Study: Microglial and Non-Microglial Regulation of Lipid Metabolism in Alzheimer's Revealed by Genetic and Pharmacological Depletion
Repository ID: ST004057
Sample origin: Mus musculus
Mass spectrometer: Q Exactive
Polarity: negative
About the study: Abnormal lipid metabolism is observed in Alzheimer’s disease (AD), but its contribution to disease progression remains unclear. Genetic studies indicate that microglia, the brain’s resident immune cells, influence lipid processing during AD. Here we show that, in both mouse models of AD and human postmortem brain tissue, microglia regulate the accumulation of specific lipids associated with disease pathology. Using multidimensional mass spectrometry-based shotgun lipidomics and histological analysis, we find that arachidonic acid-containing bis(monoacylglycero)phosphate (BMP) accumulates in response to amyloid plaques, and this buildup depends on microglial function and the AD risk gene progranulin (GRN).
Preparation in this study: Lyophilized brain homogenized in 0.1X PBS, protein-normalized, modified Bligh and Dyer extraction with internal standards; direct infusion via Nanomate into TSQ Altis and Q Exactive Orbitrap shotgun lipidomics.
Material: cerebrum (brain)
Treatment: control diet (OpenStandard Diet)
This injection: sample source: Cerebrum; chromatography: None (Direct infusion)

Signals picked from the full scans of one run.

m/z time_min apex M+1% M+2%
746.946 1.74 1.5e4 - -
570.950 1.74 2.8e4 - -
620.911 1.74 2.4e4 - -
742.438 1.74 2.4e4 - -
962.386 1.74 1.9e4 - -
765.565 1.74 1.6e4 - -
817.428 1.76 2.3e4 - -
659.449 1.76 2.2e4 - -
939.930 1.76 2.0e4 - -
653.907 1.76 1.9e4 - -
785.550 1.76 1.7e4 - -
598.956 1.77 1.6e4 - -
648.954 1.77 1.6e4 - -
688.480 1.78 2.3e4 - -
652.448 1.78 2.3e4 - -
768.938 1.78 2.2e4 - -
836.925 1.78 1.8e4 - -
894.941 1.78 1.6e4 - -
958.419 1.78 1.5e4 - -
943.926 1.79 3.2e4 - -
805.519 1.79 2.2e4 - -
681.441 1.79 2.2e4 - -
988.928 1.79 2.0e4 - -
718.463 1.79 1.9e4 - -
727.373 1.80 2.4e4 - -
804.952 1.80 1.9e4 - -
995.382 1.80 1.6e4 - -
684.438 1.81 2.3e4 - -
886.604 1.83 2.4e4 - -
639.297 1.83 2.4e4 - -
829.398 1.83 2.1e4 - -
776.556 1.83 2.0e4 - -
974.828 1.83 1.8e4 - -
720.954 1.83 1.6e4 - -
565.437 1.84 5.9e5 37 30
575.281 1.84 3.1e4 - -
907.635 1.84 2.7e4 - -
581.292 1.84 2.5e4 - -
733.485 1.84 2.5e4 - -
879.603 1.84 2.5e4 - -
722.512 1.84 2.0e4 - -
777.511 1.84 2.0e4 - -
705.453 1.84 1.9e4 - -
728.557 1.84 1.9e4 - -
595.271 1.84 1.7e4 - -
845.644 1.84 1.6e4 - -
575.954 1.85 3.0e4 - -
737.490 1.85 1.7e4 - -
597.427 1.86 1.3e5 39 33
568.967 1.86 5.9e4 - -
668.961 1.86 5.3e4 - -
618.964 1.86 4.3e4 - -
718.957 1.86 3.5e4 - -
818.951 1.86 2.2e4 - -
902.950 1.88 1.9e4 - -
573.310 1.88 3.6e4 - -
582.435 1.88 2.8e4 - -
642.447 1.88 2.4e4 - -
800.541 1.88 2.4e4 - -
919.940 1.88 1.8e4 - -
792.543 1.88 1.7e4 - -
836.577 1.88 1.7e4 - -
988.928 1.88 1.7e4 - -
691.373 1.89 1.8e4 - -
867.424 1.91 2.0e4 - -
862.393 1.92 1.8e4 - -
899.918 1.92 1.7e4 - -
794.894 1.93 2.0e4 - -
962.386 1.93 1.7e4 - -
894.941 1.97 1.8e4 - -
577.261 1.97 1.6e4 - -
968.423 1.98 2.0e4 - -
830.532 1.98 2.0e4 - -
770.950 1.98 1.8e4 - -
553.967 1.98 1.7e4 - -
812.536 1.98 1.7e4 - -
777.510 1.98 1.5e4 - -
720.954 1.98 1.5e4 - -
739.001 2.00 2.0e4 - -
652.449 2.00 1.8e4 - -
750.498 2.00 1.8e4 - -
744.552 2.00 1.5e4 - -
806.544 2.01 2.4e4 - -
912.390 2.01 1.6e4 - -
737.491 2.01 1.7e4 - -
592.404 2.02 2.3e4 - -
559.455 2.02 1.8e4 - -
655.949 2.02 1.6e4 - -
737.994 2.05 2.4e4 - -
749.492 2.05 2.0e4 - -
971.941 2.05 1.6e4 - -
867.424 2.06 1.8e4 - -
863.608 2.06 1.6e4 - -
577.955 2.07 1.9e4 - -
692.445 2.08 1.7e4 - -
978.885 2.08 1.6e4 - -
917.421 2.08 1.9e4 - -
790.550 2.08 1.7e4 - -
602.317 2.09 3.0e4 - -
581.432 2.10 7.0e4 - -
749.993 2.10 2.7e4 - -
583.429 2.10 2.6e4 - -
859.521 2.10 2.4e4 - -
570.951 2.10 2.4e4 - -
892.531 2.10 1.9e4 - -
581.292 2.10 1.8e4 - -
927.933 2.10 1.6e4 - -
761.491 2.10 1.6e4 100 -
760.985 2.15 1.6e4 - -
850.521 2.20 2.1e4 - -
961.935 2.20 1.8e4 - -
928.889 2.20 1.7e4 - -
739.001 2.21 2.0e4 - -
844.890 2.24 2.0e4 - -
830.531 2.25 1.6e4 - -
776.557 2.28 1.9e4 - -
924.930 2.29 1.8e4 - -
777.511 2.29 1.8e4 - -
940.827 2.29 1.7e4 - -
595.271 2.29 1.6e4 - -
806.528 2.32 1.6e4 - -
791.937 2.35 2.7e4 - -
575.954 2.40 1.7e4 - -
748.522 2.41 2.0e4 - -
834.947 2.42 1.6e4 - -
736.484 2.43 1.8e4 - -
658.948 2.45 1.9e4 - -
748.523 2.60 1.9e4 - -
741.931 2.62 2.0e4 - -
761.491 2.63 1.6e4 - -
718.463 2.67 2.3e4 - -
738.504 2.67 1.9e4 75 -
550.948 2.67 1.8e4 - -
702.469 2.67 1.6e4 - -
740.425 2.70 2.3e4 - -
860.590 2.75 1.5e4 - -
817.532 2.76 1.7e4 64 -
748.985 2.76 1.6e4 110 -
739.001 2.76 1.9e4 - -
892.531 2.76 1.8e4 - -
721.519 2.77 2.5e4 - -
841.531 2.77 2.2e4 - -
820.560 2.77 2.1e4 - -
748.524 2.78 2.4e4 - -
934.422 2.82 1.6e4 - -
910.429 2.83 2.0e4 - -
791.938 2.83 1.7e4 - -
737.994 2.83 1.6e4 - -
961.885 2.83 1.7e4 - -
740.425 2.88 3.4e4 36 -
812.536 2.88 1.8e4 - -
888.933 2.88 1.5e4 - -
814.558 2.88 1.5e4 - -
748.524 2.89 2.9e4 - -
718.463 2.89 2.1e4 - -
940.925 2.89 1.8e4 - -
628.369 2.89 1.7e4 - -
967.921 2.89 1.7e4 - -
702.469 2.89 1.5e4 - -
901.542 2.90 1.7e4 - -
793.937 2.90 1.5e4 - -
788.521 2.97 1.5e4 - -
666.342 3.00 1.6e4 - -
638.294 3.02 2.7e4 - -
679.357 3.02 2.4e4 - -
848.634 3.06 1.9e4 - -
777.511 3.06 1.9e4 - -
967.921 3.07 1.6e4 - -
975.416 3.10 1.6e4 - -
751.545 3.11 2.2e4 - -
918.945 3.18 1.5e4 - -
842.425 3.19 1.8e4 - -
774.938 3.20 1.5e4 - -
748.524 3.24 2.3e4 - -
659.439 3.25 1.6e4 - -
718.464 3.28 1.5e4 - -
595.913 3.29 1.6e4 - -
651.443 3.31 1.6e4 - -
776.558 3.40 2.3e4 - -
901.542 3.52 1.6e4 - -
748.524 3.53 2.3e4 - -
682.475 3.61 1.6e4 - -
611.093 3.66 2.3e4 - -
836.941 3.66 2.0e4 - -
634.959 3.67 1.9e4 - -
572.306 3.71 2.8e5 32 -
602.317 3.71 6.8e4 - -
770.524 3.72 2.9e4 - -
552.972 3.73 1.6e4 - -
568.967 3.77 3.4e4 - -
618.964 3.77 2.8e4 - -
748.523 3.79 2.3e4 - -
765.565 3.86 3.3e4 - -
796.539 3.89 5.7e4 - -
748.523 3.89 2.5e4 - -
823.578 3.89 2.3e4 - -
737.993 3.91 2.3e4 87 -
841.531 3.98 2.6e4 - -
